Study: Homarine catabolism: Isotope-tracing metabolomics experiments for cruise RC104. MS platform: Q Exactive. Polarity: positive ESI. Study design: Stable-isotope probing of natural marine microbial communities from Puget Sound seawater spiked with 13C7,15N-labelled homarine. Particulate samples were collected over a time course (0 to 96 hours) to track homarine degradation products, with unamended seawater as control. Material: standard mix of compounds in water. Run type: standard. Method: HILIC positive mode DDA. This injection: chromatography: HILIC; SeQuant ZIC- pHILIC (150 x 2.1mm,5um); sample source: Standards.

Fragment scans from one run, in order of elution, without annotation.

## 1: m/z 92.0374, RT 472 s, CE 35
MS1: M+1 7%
52.0190 100
52.8926 8
65.0267 17
65.9171 8
66.0220 11

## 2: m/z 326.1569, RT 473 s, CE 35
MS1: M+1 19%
59.0612 76
152.0567 100
268.1038 4

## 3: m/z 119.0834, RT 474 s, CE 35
58.0660 51
59.0693 77
59.0738 69
60.0771 100

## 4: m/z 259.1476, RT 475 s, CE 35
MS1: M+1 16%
60.0150 5
64.0694 6
175.1124 8
189.1642 8
201.0270 6
214.1199 17
214.1327 100
217.1584 17
218.2596 6
231.1739 11
235.9921 9

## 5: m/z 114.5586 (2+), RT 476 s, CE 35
55.0551 9
70.0658 6
71.0691 6
72.0815 100
79.0549 4
96.0813 5
97.0846 8
98.0969 7
219.9267 7

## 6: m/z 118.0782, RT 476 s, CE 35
58.0659 80
59.0738 100

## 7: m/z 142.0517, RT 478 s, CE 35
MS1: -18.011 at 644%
58.0659 100
68.9856 33

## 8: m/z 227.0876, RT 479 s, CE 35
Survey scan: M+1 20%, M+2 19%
51.0750 5
88.0750 5
101.0087 15
119.0191 75
127.9752 7
128.9537 24
133.0348 12
137.0297 15
142.0350 24
145.0344 55
156.0505 18
163.0451 93
168.0508 9
181.0556 64
185.0270 9
186.0287 15
186.0611 100
204.0717 88
210.1853 13
215.2170 58
227.0873 14

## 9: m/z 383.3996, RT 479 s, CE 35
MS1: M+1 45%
57.0001 19
68.0505 16
107.1335 18
193.1335 86
218.7605 100
273.1594 19
280.9121 19
311.7625 20
313.1747 20
332.1429 18
350.1875 20

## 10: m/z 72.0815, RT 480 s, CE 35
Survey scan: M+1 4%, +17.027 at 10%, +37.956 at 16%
55.0551 14
57.0581 5
72.0815 100

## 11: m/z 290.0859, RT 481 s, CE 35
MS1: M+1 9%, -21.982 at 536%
174.0387 100
290.0858 24

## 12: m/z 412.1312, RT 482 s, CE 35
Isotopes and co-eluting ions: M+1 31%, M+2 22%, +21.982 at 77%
192.0366 3
210.0473 29
218.8075 8
228.0578 7
234.0473 23
248.0630 19
252.0579 16
266.0735 14
296.0840 100
314.0944 12
322.0995 4
412.1310 6

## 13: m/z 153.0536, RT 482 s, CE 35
110.0353 3
111.0387 7
128.0457 3
129.0489 6
135.0302 5
136.0276 3
136.0338 10
153.0539 100

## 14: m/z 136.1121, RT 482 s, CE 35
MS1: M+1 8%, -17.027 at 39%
121.0888 1
136.1122 100

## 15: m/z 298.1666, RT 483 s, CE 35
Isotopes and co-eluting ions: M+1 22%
97.0510 66
161.9096 62
167.9581 84
182.0787 67
264.7093 66
281.1858 100

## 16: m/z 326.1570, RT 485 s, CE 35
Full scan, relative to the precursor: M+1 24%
59.0612 60
152.0567 100
268.1042 5

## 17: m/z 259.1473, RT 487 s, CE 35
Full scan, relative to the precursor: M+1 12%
57.0706 39
60.9646 37
133.1012 50
138.9148 36
147.1170 46
162.1850 48
189.1630 58
212.9765 90
217.1586 83
235.9915 100

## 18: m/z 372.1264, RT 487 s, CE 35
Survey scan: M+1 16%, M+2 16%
75.0621 4
89.0637 4
103.0395 5
127.0326 6
175.1458 4
186.1061 9
192.0360 7
194.9759 4
208.1262 4
210.0472 100
226.9326 7
228.0577 52
233.0630 70
242.0369 6
246.0474 8
251.0739 29
256.0793 12
264.0574 6
269.2663 11
272.0234 4
278.0724 5
287.0733 4
290.0732 11
308.0842 23
326.0950 6
328.0742 9
331.0989 8
349.1099 20

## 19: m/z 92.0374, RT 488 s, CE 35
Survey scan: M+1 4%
52.0190 100
65.0267 20
66.0222 7
92.0375 15

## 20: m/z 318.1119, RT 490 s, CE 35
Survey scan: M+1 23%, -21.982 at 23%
94.8666 7
198.1116 8
201.0067 7
209.0451 7
219.0173 16
223.8023 7
230.0333 11
248.0438 39
254.0333 30
268.0492 9
270.0652 20
271.9964 9
272.0438 15
272.0802 30
286.0597 9
288.0748 18
290.0904 85
295.0959 89
313.1065 100
318.1121 39

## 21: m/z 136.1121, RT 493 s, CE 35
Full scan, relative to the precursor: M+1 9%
121.0889 1
136.1122 100

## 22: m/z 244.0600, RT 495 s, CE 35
112.0508 100
141.0479 6
180.0174 5
196.0126 14
198.0282 55
198.1127 6
203.0335 12
216.0387 4
221.0440 47
226.1074 9
244.0603 13

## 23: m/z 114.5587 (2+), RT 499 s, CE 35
55.0551 7
69.0706 3
70.0659 7
71.0692 6
72.0815 100
79.0548 4
96.0813 3
97.0845 7
98.0969 6
217.0880 6
217.1013 5

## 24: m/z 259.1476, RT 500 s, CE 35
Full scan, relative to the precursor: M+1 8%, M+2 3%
50.0494 13
78.9671 13
112.0510 14
180.8686 14
194.8401 14
199.1476 15
212.9769 100
217.1588 23
217.9770 21
231.1742 26
234.7978 16
235.9926 71
253.2840 14

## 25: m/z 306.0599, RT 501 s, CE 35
69.0244 9
76.9848 10
142.1711 10
185.0271 13
190.0127 75
198.0287 15
265.0712 14
283.0789 10
303.9554 11
306.0628 100

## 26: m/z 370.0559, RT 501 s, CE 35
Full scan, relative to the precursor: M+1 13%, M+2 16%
60.0815 13
125.0170 14
126.0248 8
127.0326 24
157.9972 5
185.0982 11
186.1060 100
217.0703 8
230.0957 8
266.9923 10
326.0661 12
370.0560 70

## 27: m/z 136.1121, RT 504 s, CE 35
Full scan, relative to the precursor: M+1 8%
121.0889 2
136.1121 100

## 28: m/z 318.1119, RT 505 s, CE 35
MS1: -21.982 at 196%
84.9701 5
88.0764 6
108.1149 5
173.9610 5
189.0721 7
219.0174 9
219.9365 12
219.9488 10
230.0336 18
248.0440 50
254.0333 29
258.9042 5
268.0493 8
270.0646 24
271.9976 6
272.0443 21
272.0804 16
286.0592 7
288.0756 14
290.0909 87
294.9448 6
295.0962 79
300.1454 6
313.1064 100
318.1127 52

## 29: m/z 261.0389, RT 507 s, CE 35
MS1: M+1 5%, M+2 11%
115.0244 6
119.0192 9
133.0347 7
138.0400 4
156.0504 4
178.9861 7
196.9965 48
215.0069 95
215.7461 5
220.0124 34
233.0175 12
238.0229 100
256.0337 5
261.0389 31

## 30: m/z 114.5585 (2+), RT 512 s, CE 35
55.0550 8
58.0659 3
69.0705 3
70.0658 7
71.0692 7
72.0815 100
79.0548 4
96.0812 6
97.0845 9
98.0969 6
217.0932 11
